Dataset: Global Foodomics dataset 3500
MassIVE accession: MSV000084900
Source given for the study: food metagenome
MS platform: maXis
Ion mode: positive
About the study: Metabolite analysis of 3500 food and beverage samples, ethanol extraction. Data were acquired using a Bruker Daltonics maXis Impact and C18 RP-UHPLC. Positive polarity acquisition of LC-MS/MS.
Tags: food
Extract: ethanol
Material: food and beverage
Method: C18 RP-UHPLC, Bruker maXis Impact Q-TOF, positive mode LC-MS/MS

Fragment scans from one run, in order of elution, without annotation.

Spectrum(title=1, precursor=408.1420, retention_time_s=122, mz=np.array([138.0642, 144.0364, 149.0793, 153.0408, 166.0449, 175.0499, 194.0804, 195.0874, 196.0464, 204.0624, 210.0760, 217.0688, 223.0674, 232.0725, 235.0791, 241.0769, 242.0793, 251.0446, 269.0546, 273.0513, 287.0630, 320.1055]), intensity=np.array([7, 11, 7, 13, 25, 18, 12, 19, 7, 22, 10, 45, 18, 100, 6, 99, 7, 7, 12, 6, 8, 32]))

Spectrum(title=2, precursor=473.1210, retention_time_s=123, mz=np.array([84.9604, 102.9705, 163.0398, 195.0873, 241.0787, 279.0378, 280.0439, 297.0499, 298.0528, 315.0605, 316.0621, 411.0718]), intensity=np.array([50, 7, 16, 22, 9, 24, 10, 93, 11, 100, 14, 5]))

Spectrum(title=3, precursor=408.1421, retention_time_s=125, mz=np.array([144.0360, 149.0816, 153.0419, 166.0444, 175.0504, 194.0791, 195.0578, 195.0870, 196.0465, 204.0620, 210.0766, 217.0700, 223.0663, 232.0719, 235.0787, 241.0767, 251.0467, 255.0405, 269.0565, 273.0503, 287.0664, 320.1061]), intensity=np.array([19, 6, 16, 33, 17, 13, 9, 24, 6, 30, 10, 49, 14, 100, 10, 96, 11, 6, 13, 11, 18, 30]))

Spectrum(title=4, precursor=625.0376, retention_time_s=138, mz=np.array([393.9713, 455.9874, 475.9948, 477.9890, 540.0062, 558.0161, 622.0291, 623.0316]), intensity=np.array([2, 2, 2, 4, 12, 4, 100, 18]))

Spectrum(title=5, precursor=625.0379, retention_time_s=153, mz=np.array([393.9710, 475.9934, 477.9888, 540.0050, 558.0170, 622.0292, 623.0319]), intensity=np.array([2, 3, 4, 11, 4, 100, 18]))

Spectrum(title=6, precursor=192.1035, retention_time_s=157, mz=np.array([83.0621, 107.0475, 110.0699, 111.0543, 123.0430, 135.0449, 138.0662]), intensity=np.array([7, 8, 23, 5, 15, 6, 100]))

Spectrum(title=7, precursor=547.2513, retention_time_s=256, mz=np.array([195.0882, 245.0610, 545.2341, 547.2502]), intensity=np.array([5, 7, 6, 100]))

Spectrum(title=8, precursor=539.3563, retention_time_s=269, mz=np.array([86.0965, 87.0985, 131.1169, 155.0830, 183.0771, 199.1810, 200.1841, 227.1746, 268.1662, 269.1647, 296.1608, 297.1661, 381.2507, 382.2518, 409.2461, 410.2441]), intensity=np.array([100, 9, 6, 11, 6, 16, 5, 14, 26, 6, 60, 7, 54, 12, 55, 19]))

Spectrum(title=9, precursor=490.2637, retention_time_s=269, mz=np.array([147.0436, 194.0878, 259.1175, 289.1550, 307.1779, 311.1637, 329.1754, 488.1496, 490.2618]), intensity=np.array([21, 7, 3, 6, 6, 3, 14, 3, 100]))

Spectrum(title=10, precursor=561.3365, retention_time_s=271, mz=np.array([559.2496, 561.3381]), intensity=np.array([5, 100]))

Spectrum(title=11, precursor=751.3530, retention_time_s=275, mz=np.array([750.3572, 751.3505]), intensity=np.array([5, 100]))

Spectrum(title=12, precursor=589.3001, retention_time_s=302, mz=np.array([254.0940, 287.1104, 288.1197, 357.2019, 471.1573, 558.0169, 589.2981]), intensity=np.array([2, 11, 1, 2, 2, 2, 100]))

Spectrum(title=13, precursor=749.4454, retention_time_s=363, mz=np.array([590.3562, 636.3576, 637.3586, 749.4402]), intensity=np.array([5, 18, 5, 100]))

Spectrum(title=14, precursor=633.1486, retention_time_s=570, mz=np.array([329.2471, 633.1493]), intensity=np.array([4, 100]))

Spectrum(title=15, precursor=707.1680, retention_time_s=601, mz=np.array([707.1683]), intensity=np.array([100]))

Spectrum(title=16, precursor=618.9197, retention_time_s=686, mz=np.array([125.9919, 195.9727, 216.9183, 226.9524, 237.9811, 289.9523, 295.8988, 317.8833, 331.9542, 368.9524, 373.9665, 393.9689, 413.9783, 415.9742, 455.9891, 475.9980, 477.9856, 540.0060, 558.0167, 615.5850, 616.5944]), intensity=np.array([15, 14, 17, 21, 19, 13, 16, 14, 24, 13, 14, 13, 13, 31, 19, 17, 41, 100, 39, 18, 13]))

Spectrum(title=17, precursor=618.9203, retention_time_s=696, mz=np.array([195.9679, 237.9811, 351.9634, 393.9724, 408.9334, 413.9759, 455.9890, 475.9972, 477.9914, 540.0036, 541.0083, 558.0262, 615.5837, 616.5849]), intensity=np.array([14, 17, 15, 18, 12, 24, 34, 15, 38, 100, 18, 37, 26, 13]))

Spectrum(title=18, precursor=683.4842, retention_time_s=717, mz=np.array([220.9520, 295.8955, 317.8763, 368.9514, 615.4281, 615.4958, 615.5778, 616.5010, 617.5008]), intensity=np.array([5, 11, 9, 12, 4, 100, 9, 37, 10]))

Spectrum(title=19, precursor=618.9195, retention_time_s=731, mz=np.array([152.9629, 158.9620, 195.9726, 215.9939, 237.9800, 331.9538, 368.9515, 393.9748, 455.9897, 475.9904, 477.9937, 540.0060, 558.0182, 615.5796, 616.5839]), intensity=np.array([17, 11, 12, 15, 14, 22, 12, 35, 18, 21, 42, 100, 41, 74, 48]))

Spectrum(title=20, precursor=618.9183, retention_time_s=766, mz=np.array([90.9766, 195.9696, 393.9666, 455.9919, 477.9898, 540.0049, 558.0187, 615.5799, 616.5886]), intensity=np.array([16, 49, 22, 28, 23, 100, 34, 28, 25]))

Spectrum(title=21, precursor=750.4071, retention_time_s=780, mz=np.array([220.9508, 295.8967, 317.8768, 368.9490, 408.9438, 436.9308, 504.9268, 709.3820, 710.3840, 711.3827, 712.3799]), intensity=np.array([5, 4, 4, 4, 5, 4, 4, 100, 50, 46, 12]))

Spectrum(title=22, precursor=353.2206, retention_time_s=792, mz=np.array([124.0878, 148.0864, 149.0842, 230.1406, 231.1428, 254.1360]), intensity=np.array([16, 58, 6, 100, 17, 5]))

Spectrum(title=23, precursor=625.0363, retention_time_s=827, mz=np.array([393.9695, 415.9723, 475.9930, 477.9906, 540.0063, 558.0172, 622.0290, 623.0327]), intensity=np.array([2, 2, 3, 5, 11, 4, 100, 18]))

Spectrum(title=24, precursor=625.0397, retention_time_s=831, mz=np.array([393.9714, 455.9873, 475.9937, 477.9896, 540.0068, 558.0176, 622.0289, 623.0322]), intensity=np.array([3, 3, 3, 5, 13, 5, 100, 18]))

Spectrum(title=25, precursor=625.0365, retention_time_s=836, mz=np.array([393.9711, 455.9876, 475.9923, 477.9898, 540.0060, 558.0167, 622.0291, 623.0322]), intensity=np.array([2, 2, 3, 5, 12, 4, 100, 17]))

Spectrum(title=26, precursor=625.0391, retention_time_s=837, mz=np.array([393.9710, 413.9785, 415.9732, 455.9865, 475.9935, 477.9891, 540.0059, 558.0167, 622.0288, 623.0317]), intensity=np.array([3, 2, 2, 2, 3, 5, 13, 5, 100, 17]))
